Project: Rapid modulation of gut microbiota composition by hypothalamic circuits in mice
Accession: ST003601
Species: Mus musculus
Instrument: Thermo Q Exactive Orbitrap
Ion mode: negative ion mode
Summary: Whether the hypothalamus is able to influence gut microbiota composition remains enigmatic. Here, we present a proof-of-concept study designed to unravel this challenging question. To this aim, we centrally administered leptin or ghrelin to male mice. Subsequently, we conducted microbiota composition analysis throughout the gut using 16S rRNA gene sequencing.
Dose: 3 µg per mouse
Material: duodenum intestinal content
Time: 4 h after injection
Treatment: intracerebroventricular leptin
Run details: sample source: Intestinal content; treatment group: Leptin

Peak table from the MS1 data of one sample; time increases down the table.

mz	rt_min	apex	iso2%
315.204	16.78	7.0e4	-
217.992	16.78	5.5e4	-
240.911	16.78	3.6e4	-
283.105	16.83	6.2e4	-
197.023	16.89	3.4e4	-
235.954	16.94	5.0e5	-
145.099	16.94	3.5e5	-
218.965	16.94	1.5e5	-
208.935	16.94	1.3e5	-
172.959	16.94	1.2e5	-
291.028	16.94	8.8e4	-
185.013	16.94	8.7e4	-
142.983	16.94	7.0e4	-
255.010	16.94	6.6e4	-
91.022	16.94	6.2e4	-
210.932	16.94	4.9e4	-
274.177	16.94	4.6e4	-
237.950	16.99	5.1e4	-
73.030	16.99	5.1e4	-
141.021	16.99	4.0e4	-
118.006	16.99	2.9e4	-
244.167	17.05	1.6e5	-
98.026	17.05	4.7e4	-
141.032	17.05	4.4e4	-
311.223	17.05	3.7e4	-
171.007	17.05	2.4e4	-
121.031	17.10	1.7e5	-
149.048	17.10	7.9e4	-
192.067	17.10	6.8e4	-
225.100	17.15	3.0e5	-
239.115	17.15	7.8e4	-
112.042	17.15	4.4e4	-
108.014	17.15	4.3e4	-
90.976	17.15	3.6e4	-
176.918	17.15	3.5e4	-
91.034	17.15	3.4e4	-
327.095	17.15	3.1e4	-
255.110	17.21	5.6e5	-
68.996	17.21	3.6e5	-
254.015	17.21	1.3e5	-
